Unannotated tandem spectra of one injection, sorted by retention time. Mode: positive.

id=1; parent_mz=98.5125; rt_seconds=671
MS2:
* (96.0100;100)
* (87.0052;84)
* (97.0108;18)
* (90.9496;7)
* (77.9997;5)
* (82.9998;5)
* (95.0123;4)
* (88.0099;3)
* (79.9963;2)
* (78.9996;2)
* (89.9605;1)

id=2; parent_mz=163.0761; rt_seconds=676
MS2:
* (105.0325;100)
* (163.0797;88)
* (134.9612;18)
* (159.9709;18)
* (139.9842;16)
* (146.1533;14)
* (133.9657;14)
* (131.9643;12)
* (151.0498;10)
* (115.9827;9)
* (145.0482;9)
* (134.9843;9)
* (151.9848;9)
* (84.9595;8)

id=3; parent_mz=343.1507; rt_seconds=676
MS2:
* (163.0756;100)
* (105.0349;17)
* (300.8796;12)
* (294.8770;9)
* (336.8586;8)
* (313.8903;7)
* (308.9354;7)
* (312.8843;6)
* (318.3648;6)
* (106.0381;6)
* (195.0500;6)
* (295.8535;6)
* (250.8656;6)
* (332.8508;6)

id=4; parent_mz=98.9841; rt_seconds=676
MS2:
* (96.0105;100)
* (98.9849;78)
* (87.0045;74)
* (90.9503;14)
* (97.0109;10)
* (78.0000;4)
* (92.9566;4)
* (89.0034;4)
* (96.0981;4)
* (96.0687;3)
* (89.9384;3)

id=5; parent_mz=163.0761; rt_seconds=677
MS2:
* (163.0766;100)
* (105.0334;54)
* (84.9595;19)
* (131.9739;9)
* (115.9851;9)
* (159.9681;8)
* (125.9626;8)
* (139.9850;7)
* (160.9917;6)
* (102.9614;6)
* (106.0348;6)
* (97.9679;4)
* (135.9676;4)

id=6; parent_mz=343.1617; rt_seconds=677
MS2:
* (163.0729;100)
* (105.0352;37)
* (319.8726;13)
* (164.0816;12)
* (303.8375;10)
* (334.7822;10)
* (264.9146;9)
* (299.3105;9)
* (288.8553;9)
* (313.3738;9)
* (305.9119;8)
* (322.8550;8)
* (249.9975;7)
* (274.9103;7)

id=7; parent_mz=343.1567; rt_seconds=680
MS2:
* (163.0757;100)
* (105.0333;41)
* (164.0801;23)
* (295.8981;10)
* (93.0676;9)
* (163.0363;9)
* (295.8690;9)
* (288.0280;9)
* (316.8438;9)
* (289.8774;8)
* (293.3482;8)
* (230.2005;7)
* (313.0618;7)
* (188.9253;7)

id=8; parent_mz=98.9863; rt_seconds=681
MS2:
* (98.9844;100)
* (96.0106;86)
* (87.0060;54)
* (90.9504;11)
* (97.0104;7)
* (95.9202;4)
* (95.9838;3)
* (96.8558;3)
* (91.9463;3)
* (97.0290;3)

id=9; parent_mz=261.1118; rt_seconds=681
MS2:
* (261.1082;100)
* (143.1104;12)
* (114.9378;5)
* (133.1055;5)
* (121.9674;5)
* (192.1145;5)
* (249.9242;5)
* (179.9826;5)
* (203.0695;5)
* (209.8850;5)
* (162.9411;5)
* (173.9880;5)
* (180.0092;5)
* (250.8771;5)

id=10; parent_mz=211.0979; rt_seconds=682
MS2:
* (149.0611;100)
* (150.0641;17)
* (105.0331;13)
* (186.0141;5)
* (188.9244;5)
* (158.9732;5)
* (193.9329;5)
* (202.9366;5)
* (130.0870;5)
* (106.0374;4)
* (134.9731;4)
* (136.0372;4)
* (87.0448;4)
* (190.9058;4)

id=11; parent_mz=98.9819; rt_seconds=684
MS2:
* (98.9849;100)
* (87.0056;38)
* (96.0099;36)
* (90.9462;5)

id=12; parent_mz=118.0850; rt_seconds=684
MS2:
* (118.0869;100)
* (106.0338;7)
* (94.9490;5)
* (102.0520;4)

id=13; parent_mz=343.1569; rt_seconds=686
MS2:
* (163.0750;100)
* (105.0334;24)
* (164.0771;15)
* (77.0401;6)
* (307.8741;5)
* (234.8232;4)
* (310.9019;4)
* (314.9720;4)
* (165.0760;4)
* (233.8360;4)
* (106.0412;3)
* (337.8686;3)
* (149.0578;3)
* (287.3517;3)

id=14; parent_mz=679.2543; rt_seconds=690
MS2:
* (365.1349;100)
* (337.1034;64)
* (366.1380;28)
* (600.1315;18)
* (579.1536;15)
* (505.7043;13)
* (607.3537;12)
* (576.6837;11)
* (433.8663;10)
* (588.8730;10)
* (461.7748;9)
* (672.2360;9)
* (630.6788;9)
* (145.0474;9)

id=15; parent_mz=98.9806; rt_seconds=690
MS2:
* (98.9838;100)
* (87.0064;25)
* (96.0098;22)
* (77.9998;13)

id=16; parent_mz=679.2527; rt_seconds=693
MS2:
* (365.1365;100)
* (337.1065;53)
* (366.1341;19)
* (523.7180;11)
* (261.1106;9)
* (603.5137;8)
* (532.4958;8)
* (608.7394;8)
* (283.0356;7)
* (588.7766;7)
* (612.6782;7)
* (634.8215;7)
* (554.6659;6)
* (620.8623;6)

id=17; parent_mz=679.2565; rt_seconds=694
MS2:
* (365.1388;100)
* (337.1135;56)
* (366.1385;26)
* (338.1057;16)
* (523.9145;15)
* (390.7375;11)
* (260.0415;11)
* (628.5026;10)
* (629.1416;9)
* (77.0382;9)
* (366.0962;8)
* (426.0498;8)
* (436.7639;8)
* (515.8035;8)

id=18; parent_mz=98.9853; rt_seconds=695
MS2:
* (98.9850;100)
* (87.0056;52)
* (96.0102;28)
* (86.9920;21)
* (88.0097;10)
* (87.0606;9)
* (97.0099;5)
* (84.9509;4)

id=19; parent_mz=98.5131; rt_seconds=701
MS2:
* (96.0099;100)
* (87.0048;92)
* (86.0037;17)
* (88.0047;13)
* (91.9535;9)

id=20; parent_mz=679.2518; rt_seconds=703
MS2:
* (365.1362;100)
* (337.1028;69)
* (338.1075;20)
* (366.1372;17)
* (616.8653;10)
* (365.0801;8)
* (516.1266;7)
* (275.0540;6)
* (468.9305;6)
* (339.1078;6)
* (428.9092;6)
* (425.4670;5)
* (537.1395;5)
* (315.0631;5)

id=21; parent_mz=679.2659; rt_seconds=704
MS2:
* (365.1351;100)
* (337.1036;45)
* (366.1408;43)
* (338.1081;20)
* (365.0737;17)
* (464.4493;7)
* (598.2883;7)
* (604.3146;7)
* (483.6974;5)
* (506.2368;5)
* (632.5734;5)
* (105.0326;5)
* (339.1165;5)
* (574.0822;5)

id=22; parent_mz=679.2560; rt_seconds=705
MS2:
* (365.1349;100)
* (337.1068;45)
* (366.1366;24)
* (338.1063;13)
* (305.9880;10)
* (607.4184;10)
* (460.2948;7)
* (504.8963;7)
* (198.2030;6)
* (365.0736;6)
* (261.1144;6)
* (466.9972;5)
* (606.3470;5)
* (507.3607;5)

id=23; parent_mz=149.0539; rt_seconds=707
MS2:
* (105.0333;100)
* (134.0959;12)
* (135.1078;9)
* (99.0050;8)
* (141.0466;6)
* (126.9235;5)
* (106.0464;4)
* (87.0558;4)
* (136.0932;4)
* (118.9484;4)

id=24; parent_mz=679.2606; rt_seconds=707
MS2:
* (365.1391;100)
* (337.1044;44)
* (366.1419;19)
* (338.1102;16)
* (365.0481;7)
* (366.0377;6)
* (365.0977;6)
* (105.0311;5)
* (619.1479;5)
* (645.4797;5)
* (601.7699;5)
* (364.8589;5)
* (529.6688;5)
* (354.8036;4)

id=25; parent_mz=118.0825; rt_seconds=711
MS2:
* (113.9650;100)
* (76.9334;79)
* (94.9452;71)

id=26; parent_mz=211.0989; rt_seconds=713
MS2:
* (149.0601;100)
* (105.0326;28)
* (150.0665;14)
* (176.9861;3)
* (198.9453;3)
* (195.1177;2)
* (85.1015;2)
* (95.0508;2)
* (142.9808;2)
* (158.9617;2)
* (132.9557;2)
* (185.9551;2)
* (129.9334;2)
* (165.1311;2)

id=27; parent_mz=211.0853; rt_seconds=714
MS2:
* (149.0599;100)
* (105.0336;33)
* (106.0366;13)
* (150.0631;7)
* (166.0993;5)
* (121.1047;5)
* (165.0497;5)
* (93.0607;5)
* (105.0135;4)
* (122.9507;4)
* (123.0423;4)
* (197.0078;4)
* (195.1096;4)
* (111.0395;4)

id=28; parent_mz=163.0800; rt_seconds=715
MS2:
* (163.0769;100)
* (105.0336;47)
* (106.0387;9)
* (137.0106;6)
* (131.9749;5)
* (97.9935;4)
* (140.0298;4)
* (141.0762;4)

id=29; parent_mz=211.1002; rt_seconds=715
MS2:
* (149.0596;100)
* (105.0339;37)
* (150.0638;11)
* (106.0394;7)
* (122.1043;5)
* (122.9505;5)
* (193.1305;5)
* (193.9263;4)
* (185.0464;3)
* (176.9808;3)
* (157.0498;3)

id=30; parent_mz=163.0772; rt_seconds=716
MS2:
* (163.0760;100)
* (105.0337;71)
* (139.9810;17)
* (144.0085;7)
* (145.0830;5)
* (116.9688;5)
* (141.9608;5)

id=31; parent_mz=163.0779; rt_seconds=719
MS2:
* (163.0767;100)
* (105.0347;18)
* (116.9715;11)
* (122.0223;10)
* (139.9888;10)
* (117.0488;6)
* (106.9636;6)
* (100.9921;4)

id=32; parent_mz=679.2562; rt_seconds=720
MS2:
* (365.1356;100)
* (337.1033;65)
* (338.1077;25)
* (366.1479;21)
* (367.1577;7)
* (640.9260;7)
* (409.0149;6)
* (607.1758;6)
* (656.9029;6)
* (338.3298;5)
* (578.7440;5)
* (133.0979;5)
* (243.1012;5)
* (339.1045;5)

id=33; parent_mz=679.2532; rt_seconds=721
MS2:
* (365.1371;100)
* (337.1040;63)
* (366.1359;14)
* (365.1002;12)
* (243.0940;12)
* (338.1062;10)
* (230.0025;10)
* (587.6632;10)
* (563.7731;8)
* (267.1578;8)
* (480.9156;7)
* (547.2458;7)
* (432.4065;7)
* (549.8682;7)

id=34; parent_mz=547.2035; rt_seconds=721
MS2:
* (337.1054;100)
* (233.0792;20)
* (338.1076;14)
* (233.0495;7)
* (339.1109;6)
* (526.5195;5)
* (515.4582;4)
* (237.9292;4)
* (348.0299;4)
* (522.4366;4)
* (525.9873;3)
* (234.0798;3)
* (448.7597;3)
* (341.2396;3)

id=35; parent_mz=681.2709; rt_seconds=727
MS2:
* (365.1371;100)
* (337.1009;51)
* (366.1400;26)
* (338.1091;14)
* (543.0898;8)
* (573.8708;7)
* (280.9049;7)
* (625.9627;6)
* (579.6297;6)
* (468.7105;6)
* (606.8796;6)
* (149.0825;6)
* (589.3676;6)
* (637.5464;6)

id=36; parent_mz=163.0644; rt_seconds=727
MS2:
* (105.0354;100)
* (117.9810;45)
* (117.0572;13)
* (122.0220;13)
* (140.0365;11)
* (105.0138;9)
* (91.0527;9)
* (99.0835;9)
* (116.9547;8)
* (152.9568;8)
* (118.9655;8)
* (98.9871;7)

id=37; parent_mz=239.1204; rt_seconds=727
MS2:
* (163.0769;100)
* (105.0329;18)
* (188.8786;13)
* (217.0838;11)
* (193.9663;10)
* (215.0161;10)
* (157.0237;10)
* (211.9428;10)
* (221.1177;9)
* (188.9274;8)
* (216.9185;8)
* (112.0487;8)
* (232.9942;8)
* (123.1212;8)

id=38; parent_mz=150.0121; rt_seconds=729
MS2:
* (105.0318;100)
* (135.1049;33)
* (150.0149;21)
* (132.0040;17)
* (126.0432;11)
* (126.9703;10)
* (104.9874;9)
* (104.8984;7)
* (119.0787;7)
* (104.0057;6)
* (95.0375;6)

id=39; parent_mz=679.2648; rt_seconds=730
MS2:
* (365.1351;100)
* (337.1078;47)
* (366.1444;28)
* (338.1107;18)
* (367.1370;9)
* (294.7966;8)
* (353.0779;7)
* (569.6324;6)
* (246.8522;6)
* (600.7906;6)
* (520.2525;5)
* (618.6628;5)
* (637.3348;4)
* (129.0530;4)

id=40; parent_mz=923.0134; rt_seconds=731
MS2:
* (923.0169;100)
* (789.9927;59)
* (677.9782;34)
* (321.9286;24)
* (453.9561;16)
* (565.9562;15)
* (247.9321;15)
* (791.0013;14)
* (250.9115;14)
* (433.9423;12)
* (678.9689;10)
* (657.9662;8)
* (341.9392;8)
* (245.9374;7)

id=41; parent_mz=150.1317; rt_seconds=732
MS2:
* (150.1292;100)
* (105.0337;39)
* (135.1074;9)
* (131.0903;5)
* (138.0536;4)
* (98.9967;3)
* (144.9845;3)
* (95.0528;3)
* (106.0389;2)
* (132.0076;2)
* (140.9531;2)
* (130.0622;2)
* (131.9298;2)
* (89.0617;2)

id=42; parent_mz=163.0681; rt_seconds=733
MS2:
* (105.0330;100)
* (77.0390;80)
* (145.0849;27)
* (135.1058;26)
* (93.9653;25)
* (139.9828;25)
* (119.0757;22)
* (106.0384;20)
* (116.9772;19)

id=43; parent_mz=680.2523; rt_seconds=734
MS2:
* (365.1375;100)
* (337.1074;65)
* (338.1128;25)
* (366.1367;15)
* (474.9661;6)
* (666.7391;6)
* (575.4272;5)
* (470.9218;5)
* (511.2112;4)
* (336.9785;4)
* (365.0688;4)
* (418.0732;4)
* (431.2367;4)
* (432.6967;4)

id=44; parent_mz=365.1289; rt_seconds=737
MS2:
* (362.9925;100)
* (335.1072;95)
* (150.9734;71)
* (349.8892;71)
* (301.1337;67)
* (178.9980;55)
* (363.2392;55)
* (192.8925;52)
* (311.8595;52)
* (350.8981;50)
* (299.7923;45)
* (105.0330;43)
* (230.0763;43)
* (283.0305;40)

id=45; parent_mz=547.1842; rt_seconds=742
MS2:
* (337.1051;100)
* (338.1098;22)
* (233.0776;13)
* (234.0773;5)
* (469.8228;4)
* (149.0596;3)
* (488.4753;3)
* (252.9749;3)
* (364.1094;3)
* (204.2572;3)
* (360.0677;3)
* (228.0515;2)
* (267.1600;2)
* (449.0178;2)

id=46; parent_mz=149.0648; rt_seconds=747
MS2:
* (105.0334;100)
* (77.0402;8)
* (134.1019;7)
* (95.0516;6)
* (135.1053;6)

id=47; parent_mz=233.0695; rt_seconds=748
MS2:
* (105.0334;100)
* (125.0559;21)
* (202.1350;19)
* (95.0489;17)
* (161.9884;14)
* (217.9451;14)
* (215.0302;13)
* (178.9981;11)

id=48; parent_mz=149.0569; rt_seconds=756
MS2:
* (149.0592;100)
* (105.0334;13)
* (106.0370;2)
* (135.1018;2)
* (147.0769;1)
* (136.0544;1)
* (132.0036;1)
* (95.0489;1)
* (144.9831;1)
* (77.0374;1)
* (130.0397;1)

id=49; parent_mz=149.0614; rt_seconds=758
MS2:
* (149.0602;100)
* (105.0336;12)
* (122.0687;1)
* (131.9849;1)
* (127.9802;1)
* (106.0358;1)
* (135.1034;1)
* (104.8944;1)
* (95.0511;1)
* (140.9293;1)
* (107.0894;1)
* (122.0186;1)

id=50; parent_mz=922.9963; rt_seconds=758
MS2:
* (789.9847;100)
* (677.9750;56)
* (565.9639;39)
* (247.9320;38)
* (321.9306;23)
* (678.9744;20)
* (229.9209;19)
* (453.9456;19)
* (545.9442;15)
* (791.0038;15)
* (250.9133;14)
* (657.9667;12)
* (341.9391;11)
* (265.9414;11)

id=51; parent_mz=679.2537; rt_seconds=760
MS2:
* (365.1360;100)
* (337.1037;64)
* (366.1444;35)
* (338.1072;17)
* (645.5958;6)
* (298.0469;6)
* (367.1344;6)
* (476.8222;5)
* (407.8529;5)
* (567.0631;5)
* (630.9633;4)
* (614.3266;4)
* (396.0884;4)
* (612.9575;4)

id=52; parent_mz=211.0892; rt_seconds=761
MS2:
* (149.0598;100)
* (105.0338;42)
* (150.0682;12)
* (98.0547;4)
* (181.9483;3)
* (168.9894;3)
* (123.0394;3)
* (143.9981;3)
* (147.0003;3)
* (110.0666;3)
* (105.0079;2)
* (193.1418;2)
* (123.0819;2)
* (150.9254;2)

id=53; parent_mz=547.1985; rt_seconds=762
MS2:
* (337.1053;100)
* (338.1106;18)
* (233.0780;17)
* (337.0026;7)
* (339.1090;7)
* (337.0335;6)
* (398.0029;4)
* (351.8804;4)
* (347.0213;3)
* (526.4628;3)
* (362.9734;3)
* (272.8404;3)
* (115.9615;3)
* (469.9022;3)

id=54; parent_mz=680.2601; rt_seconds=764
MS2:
* (365.1369;100)
* (337.1038;47)
* (366.1383;16)
* (338.1046;6)
* (452.9545;4)
* (149.0601;3)
* (421.8433;3)
* (471.1092;3)
* (541.0027;3)
* (368.1239;3)
* (338.0422;2)
* (363.9966;2)
* (584.6559;2)
* (370.3029;2)

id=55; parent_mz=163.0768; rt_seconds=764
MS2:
* (163.0755;100)
* (105.0334;44)
* (119.9471;9)
* (119.9681;9)
* (90.9510;8)
* (145.0181;8)
* (117.9806;7)
* (95.0469;6)
* (83.0118;5)
* (100.9941;4)
* (120.9364;4)

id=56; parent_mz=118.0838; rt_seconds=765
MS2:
* (118.0853;100)
* (96.9955;6)
* (99.0216;5)

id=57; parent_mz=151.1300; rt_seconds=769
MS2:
* (106.0364;100)
* (151.1302;57)
* (135.1040;50)
* (148.0168;27)
* (146.0291;22)
* (123.1003;16)

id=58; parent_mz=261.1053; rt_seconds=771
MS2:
* (243.9092;100)
* (140.9614;97)
* (121.9671;79)
* (148.0567;62)
* (234.9314;62)
* (181.0024;59)
* (149.0916;53)

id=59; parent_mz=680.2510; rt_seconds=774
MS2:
* (365.1349;100)
* (337.1070;51)
* (338.1179;10)
* (532.0032;10)
* (366.1407;7)
* (480.8411;7)
* (356.8472;6)
* (624.4460;5)
* (190.1412;5)
* (365.0814;5)
* (528.7481;5)
* (233.0720;4)
* (653.9944;4)
* (448.2833;4)

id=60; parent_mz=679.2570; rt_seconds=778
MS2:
* (365.1340;100)
* (337.1046;59)
* (366.1376;42)
* (338.1000;11)
* (431.9204;8)
* (367.1718;4)
* (537.0483;4)
* (477.2900;4)
* (339.1069;4)
* (570.8930;4)
* (262.9131;4)
* (429.9047;4)
* (465.9445;4)
* (494.8521;4)

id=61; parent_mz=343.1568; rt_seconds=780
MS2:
* (163.0760;100)
* (105.0363;20)
* (164.0794;16)
* (149.0623;7)
* (215.0249;7)
* (263.0393;6)
* (235.9538;4)
* (275.9595;4)
* (316.9936;4)
* (145.1087;4)
* (216.9087;4)
* (183.1326;4)
* (130.1132;4)
* (341.2692;3)

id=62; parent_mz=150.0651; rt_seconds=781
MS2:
* (105.0331;100)
* (150.0633;39)
* (135.1061;16)
* (106.0360;11)
* (132.0026;10)
* (80.9910;7)
* (134.0986;7)
* (95.0503;6)
* (147.8345;6)
* (88.9546;6)
* (140.0300;6)
* (122.0199;5)

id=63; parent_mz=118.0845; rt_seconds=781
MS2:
* (118.0859;100)
* (76.9312;8)
* (99.0798;7)
* (94.9356;5)

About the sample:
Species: Homo sapiens
MS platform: maXis
Material: feces
Data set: Danone fermentation study
Repository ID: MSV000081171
